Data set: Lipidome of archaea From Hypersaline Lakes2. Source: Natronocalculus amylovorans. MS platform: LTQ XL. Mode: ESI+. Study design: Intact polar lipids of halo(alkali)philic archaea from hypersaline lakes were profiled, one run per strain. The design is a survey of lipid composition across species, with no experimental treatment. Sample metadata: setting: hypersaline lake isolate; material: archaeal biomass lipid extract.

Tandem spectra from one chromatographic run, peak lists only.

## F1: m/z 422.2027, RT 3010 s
-----
(420.0769 100)
(404.9106 72)
(403.1714 52)
(239.0903 31)
(86.0244 24)
(404.0215 22)
(376.1223 16)
(374.0429 14)
(377.0269 11)
(360.8955 11)
(374.9711 10)
(275.8271 9)
(363.0508 9)
(405.9410 9)
-----

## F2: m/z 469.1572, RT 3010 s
-----
(383.9931 100)
(451.0114 40)
(430.8768 26)
(467.1042 23)
(448.9255 21)
(250.9042 21)
(452.0767 18)
(249.0105 17)
(385.1728 16)
(432.8980 12)
(431.9664 12)
(450.1300 11)
(422.0395 11)
(422.9689 10)
-----

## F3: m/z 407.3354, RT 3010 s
-----
(360.2089 100)
(361.1703 25)
(362.1119 4)
-----

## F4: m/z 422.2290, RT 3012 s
-----
(420.0262 100)
(403.0678 62)
(404.9355 54)
(239.1533 24)
(376.1017 20)
(404.0636 15)
(362.8684 15)
(374.8416 13)
(384.8831 13)
(362.0180 12)
(361.1210 12)
(386.9169 11)
(402.0180 9)
(341.1722 7)
-----

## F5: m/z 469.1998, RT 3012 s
-----
(383.9866 100)
(451.0050 42)
(467.0356 29)
(430.8541 24)
(384.9760 23)
(448.9523 20)
(250.9406 20)
(249.0123 15)
(452.9680 14)
(432.7746 12)
(450.0185 10)
(422.1065 10)
(431.8685 10)
(452.1667 10)
-----

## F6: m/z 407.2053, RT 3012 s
-----
(360.1266 100)
(361.2176 26)
(362.2191 3)
-----

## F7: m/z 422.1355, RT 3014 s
-----
(420.0835 100)
(402.9401 45)
(404.9759 45)
(239.0670 38)
(404.0212 34)
(414.6869 24)
(86.1044 23)
(362.9216 22)
(384.9846 19)
(402.2433 18)
(374.9458 17)
(406.1370 15)
(375.9285 12)
(362.0156 12)
-----

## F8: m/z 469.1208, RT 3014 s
-----
(384.0311 100)
(451.0018 41)
(467.0820 30)
(430.8253 24)
(450.2974 20)
(448.9936 20)
(385.1345 19)
(250.9937 17)
(249.0013 16)
(431.9500 16)
(422.0933 14)
(451.9913 11)
(432.8589 10)
(452.9788 9)
-----

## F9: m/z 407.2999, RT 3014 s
-----
(360.1720 100)
(361.1312 26)
(362.1620 4)
-----

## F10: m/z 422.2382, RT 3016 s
-----
(420.0898 100)
(405.0263 67)
(402.8911 58)
(86.0484 51)
(404.2464 42)
(414.7072 35)
(376.8809 23)
(239.0543 23)
(375.8706 21)
(360.8015 18)
(385.0509 12)
(361.8549 12)
(386.0720 11)
(387.0835 10)
-----

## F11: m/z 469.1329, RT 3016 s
-----
(384.0042 100)
(451.0708 39)
(430.8938 33)
(467.1243 26)
(448.9342 25)
(250.9426 19)
(385.0206 19)
(450.1653 19)
(249.0369 17)
(452.0813 15)
(432.0609 11)
(421.9346 10)
(432.9710 9)
(338.2282 9)
-----

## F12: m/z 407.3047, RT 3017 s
-----
(360.0826 100)
(361.1399 29)
(362.2455 4)
(388.8892 3)
-----

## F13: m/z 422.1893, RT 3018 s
-----
(419.9638 100)
(404.2425 35)
(405.0698 34)
(86.0997 27)
(402.9687 27)
(239.0200 22)
(362.9933 14)
(376.0915 14)
(402.1986 13)
(377.0220 12)
(374.9594 11)
(361.9943 11)
(361.0049 11)
(412.3719 8)
-----

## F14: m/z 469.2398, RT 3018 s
-----
(384.0290 100)
(450.9976 36)
(467.0507 25)
(430.8442 20)
(250.8538 17)
(248.8762 16)
(385.1099 15)
(448.9579 15)
(451.9525 14)
(450.1563 12)
(432.8448 11)
(431.8695 11)
(422.1370 10)
(423.2541 10)
-----

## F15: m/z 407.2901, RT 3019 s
-----
(360.1852 100)
(361.2256 26)
-----

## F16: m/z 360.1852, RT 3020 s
-----
(210.2540 100)
(342.7157 85)
(330.9394 71)
(331.6569 20)
(161.0709 18)
-----

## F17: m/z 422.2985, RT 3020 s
-----
(420.0482 100)
(405.0416 40)
(414.8464 31)
(403.0788 25)
(239.1654 24)
(404.0117 22)
(402.3995 17)
(386.9022 13)
(406.1891 11)
(376.2665 11)
(361.0728 10)
(374.9337 7)
(363.0007 7)
(344.9499 7)
-----

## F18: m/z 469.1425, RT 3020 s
-----
(383.8920 100)
(451.0144 42)
(466.9847 22)
(430.9129 22)
(449.0574 18)
(250.9838 16)
(385.0121 16)
(249.0624 15)
(452.1763 12)
(432.8857 11)
(449.9879 11)
(432.0529 10)
(422.9740 9)
(422.0031 9)
-----

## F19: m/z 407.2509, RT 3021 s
-----
(360.1843 100)
(361.2220 26)
(362.1560 4)
-----

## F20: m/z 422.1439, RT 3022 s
-----
(420.0798 100)
(403.0734 36)
(405.0332 35)
(404.3354 32)
(239.0573 29)
(363.0548 24)
(402.2958 18)
(384.9409 16)
(375.9472 12)
(374.7354 12)
(376.9214 11)
(387.1197 7)
(353.0042 6)
(385.9344 6)
-----

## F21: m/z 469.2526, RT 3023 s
-----
(384.0212 100)
(451.0740 39)
(467.0276 26)
(385.0274 23)
(430.8636 20)
(250.9644 20)
(450.2528 19)
(448.9556 18)
(451.9576 14)
(432.9865 13)
(248.9925 12)
(422.1577 12)
(432.0202 11)
(338.2261 11)
-----

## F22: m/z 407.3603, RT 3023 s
-----
(360.1479 100)
(361.1453 30)
(362.1624 4)
-----

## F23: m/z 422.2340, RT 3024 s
-----
(420.0490 100)
(402.9939 53)
(405.0267 52)
(86.1047 26)
(239.0845 22)
(384.8051 21)
(403.9781 18)
(360.9797 17)
(362.2107 17)
(375.9931 14)
(402.0397 14)
(362.9527 12)
(341.1017 10)
(374.9410 9)
-----

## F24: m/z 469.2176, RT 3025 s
-----
(384.0147 100)
(450.9656 41)
(430.8357 26)
(467.0510 23)
(250.9275 22)
(249.0438 19)
(449.0255 18)
(385.0760 18)
(453.0314 14)
(432.8460 12)
(452.0136 11)
(449.9695 11)
(422.0069 10)
(338.2628 10)
-----

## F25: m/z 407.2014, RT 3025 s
-----
(360.1939 100)
(361.2035 26)
(362.2446 3)
(388.8929 3)
-----

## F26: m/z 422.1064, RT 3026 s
-----
(420.0476 100)
(402.9919 74)
(404.9954 63)
(86.0764 24)
(375.8981 24)
(239.0818 24)
(384.9800 24)
(414.7498 22)
(403.8409 21)
(377.0278 21)
(363.1345 18)
(406.2298 12)
(127.1435 9)
(385.9917 9)
-----

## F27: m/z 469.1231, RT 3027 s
-----
(384.0468 100)
(451.0547 35)
(250.9216 26)
(430.8711 25)
(385.0883 22)
(466.9839 21)
(448.9199 19)
(249.0146 13)
(421.9077 13)
(452.2500 11)
(431.8211 10)
(423.0035 9)
(449.9262 9)
(432.9142 9)
-----

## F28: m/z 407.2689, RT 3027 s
-----
(360.1361 100)
(361.1805 27)
(362.1811 4)
-----

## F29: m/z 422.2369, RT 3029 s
-----
(420.0468 100)
(405.0680 44)
(403.1236 34)
(239.0956 26)
(86.0619 25)
(404.1252 24)
(414.7723 21)
(402.3441 20)
(362.9979 17)
(360.8824 14)
(387.1857 12)
(406.0658 12)
(377.1302 10)
(385.0186 10)
-----

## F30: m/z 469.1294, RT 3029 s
-----
(383.9965 100)
(451.0023 37)
(385.1172 21)
(466.9846 19)
(430.7956 19)
(448.9112 19)
(250.9812 17)
(422.0545 15)
(452.1130 12)
(248.9906 12)
(449.9677 12)
(432.9992 11)
(338.2039 9)
(452.8759 9)
-----

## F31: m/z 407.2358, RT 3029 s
-----
(360.2166 100)
(361.2362 24)
(362.1403 4)
(405.3220 4)
-----

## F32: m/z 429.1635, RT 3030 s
-----
(383.9004 100)
(234.9340 27)
(411.8738 23)
(385.1133 19)
(382.1654 16)
(338.1806 13)
(411.1365 12)
(336.1052 10)
(366.0188 7)
(356.0884 7)
(412.9987 6)
(408.9947 6)
(427.0354 6)
(410.2119 6)
-----

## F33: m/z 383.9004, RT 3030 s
-----
(338.2348 100)
(336.1334 15)
(339.2527 15)
(337.2792 6)
-----

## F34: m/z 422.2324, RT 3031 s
-----
(420.0171 100)
(404.9799 49)
(402.9367 39)
(239.0990 36)
(404.0829 25)
(386.9908 24)
(376.2486 22)
(375.0565 20)
(362.9098 17)
(362.1707 13)
(405.8841 10)
(402.0415 9)
(385.0284 8)
(361.0055 8)
-----

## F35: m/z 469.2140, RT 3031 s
-----
(384.0081 100)
(451.0221 35)
(467.0898 32)
(250.9572 22)
(385.0348 19)
(249.0046 19)
(452.1385 19)
(449.1178 19)
(430.9256 18)
(422.1191 14)
(450.1756 13)
(432.9022 13)
(431.9272 12)
(338.1479 9)
-----

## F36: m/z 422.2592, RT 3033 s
-----
(420.0877 100)
(405.0517 46)
(402.8685 38)
(86.0603 26)
(376.0488 26)
(239.0179 21)
(404.1151 18)
(374.8093 15)
(377.0999 12)
(387.0999 12)
(363.0965 10)
(385.0393 10)
(414.9134 8)
(361.1209 8)
-----

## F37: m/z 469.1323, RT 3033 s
-----
(384.0252 100)
(451.0367 46)
(430.8062 25)
(467.0094 20)
(449.0372 19)
(248.9417 17)
(385.1564 16)
(250.9774 16)
(451.9835 14)
(432.9522 12)
(449.9951 11)
(431.7883 11)
(421.9872 9)
(452.8797 9)
-----

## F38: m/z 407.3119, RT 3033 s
-----
(360.1799 100)
(361.1779 28)
(388.9270 4)
(362.2293 3)
-----

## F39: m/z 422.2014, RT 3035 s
-----
(420.0663 100)
(405.0200 50)
(86.0078 36)
(403.2022 33)
(239.0780 32)
(404.0127 32)
(414.7184 24)
(376.9543 12)
(374.8265 9)
(360.3948 9)
(363.1961 8)
(293.9724 8)
(234.9611 8)
(406.0379 8)
-----

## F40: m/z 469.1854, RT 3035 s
-----
(384.0023 100)
(451.0239 39)
(466.9844 23)
(448.9250 22)
(430.7907 21)
(250.9582 19)
(385.1000 16)
(422.0770 16)
(452.0832 13)
(249.0649 13)
(431.8058 12)
(449.9764 11)
(432.9428 11)
(452.9383 10)
-----

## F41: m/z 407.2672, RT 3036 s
-----
(360.0966 100)
(361.1578 27)
(362.2461 3)
-----

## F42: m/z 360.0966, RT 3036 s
-----
(304.2471 100)
(305.0308 49)
(275.0431 47)
(341.7024 36)
(342.9368 31)
(300.7818 26)
(261.2997 23)
(314.8664 22)
(316.7758 9)
-----

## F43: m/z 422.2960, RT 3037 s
-----
(420.0988 100)
(405.0115 65)
(86.0808 51)
(403.0853 48)
(404.1690 33)
(239.1737 24)
(414.8821 24)
(363.0647 20)
(376.1472 18)
(384.7884 15)
(377.0766 15)
(375.0068 15)
(362.3456 14)
(387.2470 11)
-----

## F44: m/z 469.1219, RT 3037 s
-----
(383.9886 100)
(451.0409 43)
(430.8449 26)
(467.0297 25)
(450.2461 23)
(448.9725 19)
(422.2726 19)
(250.9781 18)
(249.0690 17)
(384.9697 17)
(452.1171 15)
(432.9579 12)
(431.9355 12)
(453.0805 12)
-----

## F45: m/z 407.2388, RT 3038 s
-----
(360.1264 100)
(361.2176 25)
(362.2115 4)
-----

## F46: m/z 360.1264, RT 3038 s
-----
(232.9255 100)
(314.8444 83)
(345.3935 53)
(343.2246 44)
(340.9695 38)
-----

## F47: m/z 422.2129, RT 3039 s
-----
(420.0713 100)
(405.0047 61)
(402.9923 42)
(404.1073 35)
(363.0290 27)
(86.0434 23)
(414.6664 18)
(239.0579 15)
(376.1694 13)
(385.9109 11)
(374.8171 11)
(406.0578 10)
(376.9676 10)
(386.8126 9)
-----

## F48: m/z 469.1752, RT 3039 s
-----
(384.0230 100)
(451.0196 41)
(467.0517 26)
(430.8967 26)
(250.9943 19)
(385.1431 19)
(448.9492 18)
(451.9832 17)
(248.9776 16)
(432.9004 13)
(422.1233 11)
(422.9779 11)
(449.9951 10)
(431.9405 9)
-----

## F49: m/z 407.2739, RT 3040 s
-----
(360.1479 100)
(361.2256 26)
(388.8446 3)
-----

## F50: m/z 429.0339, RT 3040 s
-----
(383.9177 100)
(235.0897 27)
(411.8484 24)
(385.0258 22)
(382.1060 17)
(338.2087 15)
(411.0641 15)
(336.2018 10)
(355.9300 10)
(409.0092 8)
(366.0080 7)
(426.9751 5)
(412.9536 4)
(269.0423 4)
-----

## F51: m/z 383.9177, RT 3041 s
-----
(338.1947 100)
(336.1999 14)
(339.2126 13)
(337.1617 4)
-----

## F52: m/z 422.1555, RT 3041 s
-----
(420.1038 100)
(405.0288 47)
(403.1624 35)
(404.2645 29)
(239.0393 28)
(375.2962 19)
(385.0303 18)
(414.8695 17)
(376.0576 11)
(362.9795 11)
(374.4212 10)
(377.1346 9)
(387.0295 9)
(275.1000 9)
-----

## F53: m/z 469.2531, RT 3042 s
-----
(383.9652 100)
(451.0704 34)
(467.0316 28)
(385.0942 25)
(250.9442 20)
(430.8940 19)
(249.0356 17)
(448.9562 15)
(432.0739 15)
(422.0773 14)
(450.0645 13)
(452.0254 13)
(452.9922 13)
(432.9112 10)
-----

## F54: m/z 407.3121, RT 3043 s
-----
(360.1540 100)
(361.0857 26)
(362.1625 4)
-----

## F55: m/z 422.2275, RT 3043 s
-----
(420.0181 100)
(405.0331 48)
(403.0024 45)
(239.0179 31)
(403.9092 23)
(414.8554 19)
(376.1847 18)
(402.2901 14)
(361.0016 14)
(362.9786 14)
(385.8504 12)
(376.9730 11)
(384.9087 10)
(374.9149 9)
-----

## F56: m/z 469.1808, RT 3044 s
-----
(384.0099 100)
(451.0108 43)
(467.0379 31)
(430.8795 29)
(385.1239 28)
(250.9753 27)
(448.8983 24)
(249.1092 16)
(452.0639 16)
(453.1072 15)
(432.8268 14)
(421.9942 11)
(450.0647 11)
(431.8372 11)
-----

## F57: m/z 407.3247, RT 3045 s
-----
(360.1183 100)
(361.0948 28)
(362.2657 3)
-----

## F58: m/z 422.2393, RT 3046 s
-----
(420.1192 100)
(405.0927 48)
(403.0301 46)
(239.1132 28)
(86.0955 25)
(403.9778 22)
(375.9761 19)
(361.1360 14)
(374.8879 12)
(363.1849 11)
(386.9664 10)
(385.1396 9)
(373.9196 9)
(376.9804 8)
-----

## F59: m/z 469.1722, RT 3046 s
-----
(383.9993 100)
(450.9809 38)
(466.9738 27)
(430.8631 21)
(249.0324 20)
(250.9374 19)
(451.9842 19)
(385.1029 17)
(448.9578 15)
(432.8730 14)
(422.0045 11)
(431.9561 11)
(450.0547 9)
(452.9649 7)
-----

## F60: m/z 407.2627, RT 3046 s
-----
(360.1201 100)
(361.1717 28)
(362.2107 4)
-----

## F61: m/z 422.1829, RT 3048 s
-----
(420.0462 100)
(404.8815 57)
(402.9240 47)
(376.0863 29)
(403.9261 19)
(239.0772 18)
(386.9672 15)
(374.8817 14)
(362.9358 14)
(384.9167 13)
(377.2000 13)
(362.1360 12)
(359.3195 9)
(275.8620 9)
-----

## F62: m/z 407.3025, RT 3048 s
-----
(360.1742 100)
(361.1407 26)
(388.9071 3)
-----

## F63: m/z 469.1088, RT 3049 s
-----
(384.0576 100)
(450.9965 41)
(448.9680 25)
(467.0533 25)
(430.8735 24)
(384.9268 18)
(251.0877 18)
(248.9627 16)
(449.9095 15)
(452.0589 13)
(431.9646 12)
(432.8913 12)
(422.0052 12)
(422.8240 9)
-----

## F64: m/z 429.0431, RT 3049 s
-----
(384.0215 100)
(235.0464 23)
(411.9065 22)
(385.1366 21)
(382.0360 20)
(411.1264 16)
(338.2483 12)
(336.2293 9)
(355.9963 8)
(383.0920 8)
(427.0074 7)
(366.0247 7)
(409.0163 6)
(429.0439 5)
-----

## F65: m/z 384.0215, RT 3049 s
-----
(338.2208 100)
(339.2157 13)
(336.2202 11)
-----

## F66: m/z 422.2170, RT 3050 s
-----
(420.0430 100)
(405.0309 60)
(402.9859 55)
(239.1437 43)
(404.1602 31)
(86.0755 30)
(414.5017 25)
(362.8546 22)
(375.9904 15)
(384.8220 15)
(374.8386 15)
(387.0023 14)
(376.8596 12)
(353.0442 11)
-----

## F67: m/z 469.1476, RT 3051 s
-----
(384.0346 100)
(451.1046 41)
(430.7909 24)
(385.1593 22)
(250.9321 20)
(466.9256 20)
(422.2910 17)
(452.3817 16)
(448.9400 16)
(431.8864 15)
(249.0833 14)
(450.1110 12)
(432.8611 9)
(283.0523 7)
-----

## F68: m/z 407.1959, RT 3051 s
-----
(360.1102 100)
(361.1365 28)
(362.2168 4)
-----

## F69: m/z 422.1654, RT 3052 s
-----
(420.0599 100)
(405.1530 35)
(85.9991 34)
(404.3608 28)
(403.2643 28)
(402.4349 26)
(239.1003 19)
(374.9715 16)
(387.0186 14)
(363.1072 14)
(360.9015 13)
(385.0119 13)
(376.0309 12)
(361.9739 8)
-----

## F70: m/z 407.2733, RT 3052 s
-----
(360.0860 100)
(361.2057 26)
(362.2158 3)
-----

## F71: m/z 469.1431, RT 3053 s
-----
(383.9697 100)
(450.9540 42)
(467.1121 30)
(430.9277 28)
(448.9731 26)
(385.1571 21)
(249.0417 19)
(250.9871 17)
(422.9293 15)
(432.8451 12)
(450.1608 12)
(431.9091 12)
(421.8955 12)
(338.1115 11)
-----

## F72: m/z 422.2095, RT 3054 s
-----
(420.0253 100)
(403.0562 47)
(405.0609 38)
(239.1396 28)
(86.1007 27)
(404.1625 22)
(374.9107 15)
(376.2430 13)
(363.0045 13)
(414.6563 11)
(406.2026 10)
(412.3263 9)
(360.9904 9)
(385.0551 9)
-----

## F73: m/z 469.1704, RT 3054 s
-----
(383.9895 100)
(451.0310 43)
(467.0783 31)
(430.8548 24)
(385.0941 20)
(249.0050 19)
(448.9878 18)
(450.0781 17)
(250.9444 15)
(452.9942 15)
(422.1557 15)
(432.1211 14)
(452.0140 14)
(338.2227 11)
-----

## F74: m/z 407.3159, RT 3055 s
-----
(360.1476 100)
(361.1699 26)
(362.1721 4)
(388.9495 3)
-----

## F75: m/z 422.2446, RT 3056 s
-----
(420.0948 100)
(402.9694 59)
(405.0908 48)
(86.0463 31)
(404.0803 28)
(239.0533 25)
(414.6679 21)
(363.0595 16)
(384.8827 15)
(402.0127 14)
(376.0403 13)
(360.8469 12)
(386.9083 12)
(406.1527 12)
-----

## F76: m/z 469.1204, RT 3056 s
-----
(384.0111 100)
(451.0245 44)
(467.0292 33)
(430.8537 33)
(385.0810 23)
(249.0762 19)
(449.0699 19)
(432.9799 17)
(452.0119 16)
(250.8887 16)
(453.1398 14)
(422.2055 14)
(450.2426 13)
(432.0775 12)
-----

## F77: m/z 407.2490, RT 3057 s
-----
(360.1152 100)
(361.0887 26)
(362.2296 4)
-----

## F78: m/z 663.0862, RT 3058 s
-----
(607.0932 100)
(551.0328 15)
(608.1346 11)
-----

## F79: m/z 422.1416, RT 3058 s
-----
(420.0512 100)
(402.9915 53)
(404.8434 48)
(239.1120 32)
(86.0372 24)
(384.9983 24)
(404.1131 20)
(414.4833 16)
(376.3467 13)
(361.0294 13)
(363.0410 11)
(240.1696 11)
(374.9129 10)
(275.0023 10)
-----

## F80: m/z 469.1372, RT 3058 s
-----
(383.9936 100)
(450.9966 51)
(467.0551 38)
(430.8925 31)
(448.9859 24)
(385.0961 24)
(250.8943 21)
(452.0630 20)
(248.9878 17)
(432.9145 13)
(449.9168 12)
(422.8445 12)
(383.3773 12)
(432.0395 11)
-----

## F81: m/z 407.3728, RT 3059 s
-----
(360.0918 100)
(361.1848 28)
(362.2702 3)
-----

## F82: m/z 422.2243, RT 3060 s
-----
(420.0819 100)
(404.9941 41)
(403.0312 30)
(239.1736 25)
(403.9968 21)
(402.2569 13)
(362.9591 12)
(375.9661 12)
(387.1355 10)
(361.0677 8)
(374.7676 8)
(249.1990 6)
(341.2950 6)
(276.0032 6)
-----

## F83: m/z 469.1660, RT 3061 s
-----
(384.0746 100)
(451.0455 42)
(467.0556 31)
(430.9258 24)
(250.9706 19)
(448.9213 16)
(452.0193 15)
(422.0815 15)
(432.8740 14)
(385.0075 14)
(248.9671 13)
(450.0404 12)
(452.9926 11)
(431.9617 9)
-----

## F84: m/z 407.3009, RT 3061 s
-----
(360.1267 100)
(361.2001 29)
(362.2185 4)
-----

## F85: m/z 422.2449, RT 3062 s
-----
(420.0760 100)
(405.1193 37)
(402.9513 33)
(239.0793 26)
(404.2676 24)
(86.0720 23)
(376.0552 16)
(376.8679 11)
(414.7403 11)
(386.2042 10)
(402.0078 10)
(361.0617 9)
(362.9738 9)
(352.9055 8)
-----

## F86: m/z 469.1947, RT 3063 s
-----
(384.0503 100)
(450.9760 47)
(467.0448 29)
(430.8452 25)
(250.9929 24)
(385.0114 24)
(422.1529 20)
(249.0199 17)
(448.9951 15)
(453.0856 14)
(449.9959 13)
(451.9830 13)
(431.9094 13)
(432.9072 12)
-----

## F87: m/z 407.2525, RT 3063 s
-----
(360.1607 100)
(361.2187 27)
(362.2052 4)
-----

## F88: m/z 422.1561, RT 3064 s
-----
(420.0789 100)
(402.9893 40)
(405.0360 39)
(239.0980 28)
(86.0643 23)
(403.8287 21)
(363.0081 16)
(386.8471 15)
(377.2213 13)
(384.9377 13)
(375.9695 12)
(361.1442 8)
(374.8792 8)
(406.2716 6)
-----

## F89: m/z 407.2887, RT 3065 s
-----
(360.1988 100)
(361.1460 22)
(362.1225 3)
-----

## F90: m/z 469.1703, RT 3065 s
-----
(384.0331 100)
(451.0776 43)
(467.0222 32)
(430.6862 21)
(448.9510 21)
(248.9774 20)
(250.9710 18)
(385.0641 17)
(432.9628 15)
(452.0418 14)
(458.7225 12)
(449.9689 11)
(422.5022 11)
(431.9295 9)
-----

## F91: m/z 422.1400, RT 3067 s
-----
(420.0096 100)
(405.0988 31)
(402.7929 25)
(404.0456 25)
(239.1161 16)
(363.0008 15)
(375.9607 14)
(360.9852 12)
(387.0525 10)
(352.8914 9)
(235.1395 8)
(240.1762 6)
(384.8431 6)
(275.2574 5)
-----
